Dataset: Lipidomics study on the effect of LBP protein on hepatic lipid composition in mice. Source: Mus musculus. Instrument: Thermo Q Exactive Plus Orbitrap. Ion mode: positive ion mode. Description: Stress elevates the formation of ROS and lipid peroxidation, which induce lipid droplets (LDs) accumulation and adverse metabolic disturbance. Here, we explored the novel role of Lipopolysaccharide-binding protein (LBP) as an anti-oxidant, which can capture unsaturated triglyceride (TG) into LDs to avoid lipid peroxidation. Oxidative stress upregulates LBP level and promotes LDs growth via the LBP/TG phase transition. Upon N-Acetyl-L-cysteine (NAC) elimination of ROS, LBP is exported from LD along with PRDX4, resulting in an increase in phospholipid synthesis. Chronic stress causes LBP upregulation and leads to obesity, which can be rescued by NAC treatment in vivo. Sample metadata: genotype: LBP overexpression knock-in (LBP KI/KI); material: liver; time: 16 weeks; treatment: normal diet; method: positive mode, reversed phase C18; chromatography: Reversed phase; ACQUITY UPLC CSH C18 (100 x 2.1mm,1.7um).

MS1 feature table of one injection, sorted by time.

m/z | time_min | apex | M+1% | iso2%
846.655 | 10.40 | 3.5e5 | - | -
868.545 | 10.40 | 3.0e5 | - | -
684.559 | 10.42 | 1.5e6 | 49 | -
870.556 | 10.42 | 1.3e6 | 37 | -
1585.195 | 10.42 | 1.1e6 | - | -
1240.360 | 10.42 | 1.1e6 | 135 | -
1224.883 | 10.42 | 8.9e5 | - | -
202.143 | 10.42 | 8.4e5 | - | -
692.526 | 10.42 | 7.7e5 | - | -
1236.385 | 10.42 | 7.2e5 | - | -
928.539 | 10.42 | 4.8e5 | - | -
202.149 | 10.42 | 4.8e5 | - | -
938.546 | 10.42 | 4.4e5 | - | -
873.565 | 10.42 | 4.3e5 | - | -
351.254 | 10.42 | 2.0e5 | - | -
1584.692 | 10.44 | 1.6e6 | - | -
805.579 | 10.44 | 1.5e6 | 50 | -
301.549 | 10.44 | 1.4e6 | - | -
1595.686 | 10.44 | 1.3e6 | - | -
1191.397 | 10.44 | 1.2e6 | - | -
813.564 | 10.44 | 1.2e6 | - | -
1214.893 | 10.44 | 1.0e6 | - | -
839.572 | 10.44 | 9.5e5 | 81 | -
886.531 | 10.44 | 7.9e5 | - | -
848.059 | 10.44 | 7.0e5 | - | -
945.573 | 10.44 | 6.0e5 | - | -
843.087 | 10.44 | 5.7e5 | 89 | -
1232.874 | 10.44 | 5.6e5 | - | -
1621.201 | 10.44 | 5.6e5 | - | -
412.779 | 10.44 | 5.4e5 | 78 | -
822.097 | 10.44 | 5.1e5 | - | -
202.394 | 10.44 | 5.0e5 | - | -
854.581 | 10.44 | 4.2e5 | - | -
284.296 | 10.44 | 3.1e5 | - | -
780.640 | 10.44 | 3.0e5 | - | -
757.562 | 10.44 | 2.9e5 | - | -
328.258 | 10.44 | 2.9e5 | - | -
356.289 | 10.44 | 2.8e5 | - | -
536.168 | 10.44 | 2.5e5 | - | -
748.589 | 10.46 | 1.9e6 | 39 | -
736.547 | 10.46 | 1.1e6 | 44 | -
723.515 | 10.46 | 1.0e6 | 54 | -
893.564 | 10.46 | 6.2e5 | - | -
726.549 | 10.46 | 6.2e5 | - | -
906.557 | 10.46 | 4.8e5 | 67 | -
628.554 | 10.46 | 3.7e5 | - | -
270.216 | 10.46 | 3.4e5 | - | -
502.413 | 10.46 | 3.2e5 | - | -
856.587 | 10.46 | 2.9e5 | - | -
228.106 | 10.46 | 2.2e5 | - | -
685.439 | 10.48 | 2.0e6 | 47 | -
613.483 | 10.48 | 1.3e6 | - | -
1504.136 | 10.48 | 8.1e5 | 84 | -
707.494 | 10.48 | 6.9e5 | - | -
845.653 | 10.48 | 6.5e5 | - | -
1526.120 | 10.48 | 4.9e5 | - | -
629.458 | 10.48 | 3.7e5 | - | -
1576.140 | 10.52 | 6.5e5 | - | -
1578.149 | 10.52 | 5.1e5 | - | -
577.522 | 10.52 | 4.6e5 | - | -
686.561 | 10.52 | 2.7e5 | - | -
613.186 | 10.52 | 2.0e5 | - | -
836.538 | 10.52 | 2.0e5 | - | -
781.558 | 10.52 | 1.7e5 | - | -
1486.090 | 10.55 | 1.7e6 | 87 | 45
1554.155 | 10.55 | 1.5e6 | 114 | 45
809.655 | 10.55 | 8.5e5 | 31 | -
1508.073 | 10.55 | 6.0e5 | - | -
738.548 | 10.55 | 5.5e5 | - | -
1182.298 | 10.55 | 2.8e5 | 111 | -
632.532 | 10.55 | 2.6e5 | - | -
390.323 | 10.55 | 2.3e5 | - | -
588.476 | 10.55 | 2.2e5 | - | -
482.408 | 10.55 | 1.8e5 | - | -
656.586 | 10.55 | 1.6e5 | - | -
272.150 | 10.55 | 1.5e5 | - | -
855.664 | 10.57 | 1.2e6 | 76 | -
1580.067 | 10.57 | 1.0e6 | 132 | 48
733.626 | 10.57 | 7.7e5 | 45 | -
1558.588 | 10.57 | 7.3e5 | 114 | -
788.033 | 10.57 | 7.2e5 | - | -
301.545 | 10.57 | 6.7e5 | - | -
1512.106 | 10.57 | 5.8e5 | 112 | 70
852.509 | 10.57 | 5.2e5 | 39 | -
1564.137 | 10.57 | 4.9e5 | - | -
1171.807 | 10.57 | 4.7e5 | - | -
868.484 | 10.57 | 3.6e5 | - | -
1534.086 | 10.57 | 3.5e5 | 51 | -
1569.078 | 10.57 | 2.8e5 | 147 | -
210.134 | 10.57 | 1.6e5 | - | -
209.118 | 10.57 | 1.5e5 | - | -
225.113 | 10.57 | 1.2e5 | - | -
796.626 | 10.59 | 1.9e6 | 40 | -
862.637 | 10.59 | 8.6e5 | 41 | -
816.553 | 10.59 | 7.4e5 | 58 | -
890.465 | 10.59 | 3.5e5 | - | -
1602.047 | 10.59 | 3.0e5 | - | -
822.477 | 10.59 | 2.6e5 | - | -
568.569 | 10.59 | 2.1e5 | - | -
201.113 | 10.59 | 1.4e5 | - | -
